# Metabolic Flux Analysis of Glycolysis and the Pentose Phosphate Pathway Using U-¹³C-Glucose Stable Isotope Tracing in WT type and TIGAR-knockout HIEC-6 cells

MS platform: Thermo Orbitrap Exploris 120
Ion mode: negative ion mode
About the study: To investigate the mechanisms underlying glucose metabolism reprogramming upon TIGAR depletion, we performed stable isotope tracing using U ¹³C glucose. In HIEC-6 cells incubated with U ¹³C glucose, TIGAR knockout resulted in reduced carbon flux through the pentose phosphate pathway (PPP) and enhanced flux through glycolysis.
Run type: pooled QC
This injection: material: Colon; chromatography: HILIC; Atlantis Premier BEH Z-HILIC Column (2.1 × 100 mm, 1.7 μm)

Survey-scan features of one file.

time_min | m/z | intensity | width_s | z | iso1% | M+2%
5.70 | 545.795 | 5.0e4 | 6 | - | - | -
5.70 | 730.758 | 4.0e4 | 5 | - | - | -
5.70 | 793.798 | 3.8e4 | 4 | - | - | -
5.70 | 688.699 | 3.2e4 | 5 | - | - | -
5.70 | 562.763 | 2.9e4 | 5 | - | - | -
5.70 | 767.773 | 2.8e4 | 5 | - | - | -
5.70 | 557.766 | 2.8e4 | 3 | - | - | -
5.70 | 664.792 | 2.7e4 | 4 | - | - | -
5.70 | 508.779 | 2.7e4 | 3 | - | - | -
5.70 | 740.752 | 2.5e4 | 6 | - | - | -
5.70 | 722.785 | 2.5e4 | 3 | - | - | -
5.70 | 440.843 | 2.4e4 | 6 | - | - | -
5.70 | 606.757 | 2.3e4 | 3 | - | - | -
5.70 | 404.808 | 2.2e4 | 5 | 2 | 60 | -
5.71 | 474.812 | 8.8e4 | 6 | 1 | 18 | -
5.71 | 418.882 | 8.5e4 | 5 | - | - | -
5.71 | 514.824 | 5.4e4 | 6 | - | - | -
5.71 | 744.765 | 3.4e4 | 7 | - | - | -
5.71 | 496.863 | 3.3e4 | 5 | - | - | -
5.71 | 624.807 | 3.2e4 | 5 | - | - | -
5.71 | 538.818 | 3.1e4 | 6 | - | - | -
5.71 | 605.775 | 2.8e4 | 6 | - | - | -
5.71 | 668.815 | 2.8e4 | 6 | - | - | -
5.71 | 690.698 | 2.6e4 | 4 | - | - | -
5.71 | 631.797 | 2.6e4 | 7 | - | - | -
5.71 | 838.729 | 2.4e4 | 5 | - | - | -
5.71 | 582.810 | 2.2e4 | 7 | - | - | -
5.72 | 728.794 | 1.4e5 | 7 | - | - | -
5.72 | 826.771 | 9.7e4 | 6 | - | - | -
5.72 | 924.747 | 6.0e4 | 6 | - | - | -
5.72 | 752.739 | 5.5e4 | 8 | - | - | -
5.72 | 460.911 | 5.3e4 | 7 | - | - | -
5.72 | 490.107 | 3.4e4 | 2 | - | - | -
5.72 | 717.803 | 2.9e4 | 7 | - | - | -
5.72 | 799.664 | 2.6e4 | 7 | - | - | -
5.72 | 718.785 | 2.6e4 | 5 | - | - | -
5.72 | 741.748 | 2.6e4 | 5 | - | - | -
5.72 | 906.635 | 2.2e4 | 3 | - | - | -
5.73 | 428.026 | 9.3e4 | 3 | - | - | -
5.73 | 544.795 | 8.0e4 | 7 | - | - | -
5.73 | 666.752 | 7.2e4 | 6 | - | - | -
5.73 | 683.053 | 3.2e4 | 2 | - | - | -
5.73 | 448.911 | 2.9e4 | 2 | - | - | -
5.73 | 644.770 | 2.7e4 | 6 | - | - | -
5.73 | 842.742 | 2.4e4 | 5 | - | - | -
5.73 | 994.620 | 2.3e4 | 7 | - | - | -
5.74 | 485.774 | 4.0e4 | 6 | - | - | -
5.74 | 643.771 | 3.7e4 | 6 | - | - | -
5.74 | 654.995 | 3.6e4 | 2 | - | - | -
5.74 | 763.190 | 3.2e4 | 2 | - | - | -
5.74 | 487.100 | 2.8e4 | 2 | - | - | -
5.74 | 766.792 | 2.7e4 | 6 | - | - | -
5.74 | 850.715 | 2.5e4 | 7 | - | - | -
5.74 | 610.771 | 2.3e4 | 7 | - | - | -
5.74 | 816.764 | 2.3e4 | 5 | - | - | -
5.74 | 729.777 | 2.2e4 | 6 | - | - | -
5.74 | 848.752 | 8.4e4 | 6 | - | - | -
5.74 | 860.708 | 6.9e4 | 7 | 1 | 62 | 51
5.74 | 530.172 | 5.3e4 | 3 | - | - | -
5.74 | 711.680 | 3.9e4 | 8 | - | - | -
5.74 | 546.795 | 3.4e4 | 7 | - | - | -
5.74 | 628.149 | 2.7e4 | 2 | - | - | -
5.74 | 514.773 | 2.7e4 | 7 | - | - | -
5.74 | 680.788 | 2.1e4 | 6 | - | - | -
5.75 | 664.755 | 1.7e5 | 9 | 1 | 52 | -
5.75 | 762.732 | 1.3e5 | 6 | 1 | 44 | 43
5.75 | 733.098 | 7.3e4 | 2 | - | - | -
5.75 | 601.714 | 7.0e4 | 7 | - | - | -
5.75 | 548.815 | 5.6e4 | 10 | - | - | -
5.75 | 711.117 | 4.5e4 | 2 | - | - | -
5.75 | 946.729 | 4.0e4 | 7 | - | - | -
5.75 | 646.790 | 3.8e4 | 8 | 1 | 63 | -
5.75 | 895.644 | 3.3e4 | 6 | - | - | -
5.75 | 948.693 | 3.3e4 | 5 | - | - | -
5.75 | 980.667 | 3.2e4 | 4 | - | - | -
5.75 | 864.724 | 2.9e4 | 3 | - | - | -
5.75 | 659.757 | 2.6e4 | 6 | 2 | 99 | -
5.75 | 581.829 | 2.5e4 | 6 | - | - | -
5.75 | 398.783 | 2.4e4 | 5 | - | - | -
5.75 | 963.987 | 2.3e4 | 2 | - | - | -
5.75 | 679.805 | 2.3e4 | 7 | - | - | -
5.75 | 853.623 | 2.2e4 | 7 | - | - | -
5.75 | 436.867 | 2.1e4 | 8 | - | - | -
5.76 | 750.776 | 1.2e5 | 6 | - | - | -
5.76 | 774.722 | 6.0e4 | 8 | - | - | -
5.76 | 831.076 | 4.0e4 | 2 | - | - | -
5.76 | 599.297 | 2.7e4 | 3 | - | - | -
5.76 | 690.796 | 2.7e4 | 3 | - | - | -
5.76 | 917.626 | 2.6e4 | 5 | 1 | 88 | 64
5.76 | 583.749 | 2.6e4 | 9 | - | - | -
5.76 | 611.269 | 2.5e4 | 4 | - | - | -
5.76 | 691.779 | 2.4e4 | 4 | - | - | -
5.76 | 592.819 | 2.4e4 | 5 | - | - | -
5.76 | 739.785 | 2.3e4 | 3 | - | - | -
5.76 | 680.729 | 2.2e4 | 4 | - | - | -
5.76 | 633.734 | 2.1e4 | 6 | 2 | 72 | -
5.76 | 709.245 | 2.1e4 | 3 | - | - | -
5.77 | 652.799 | 1.7e5 | 6 | - | - | -
5.77 | 470.797 | 1.1e5 | 9 | - | - | -
5.77 | 687.736 | 1.1e5 | 5 | 1 | 28 | -
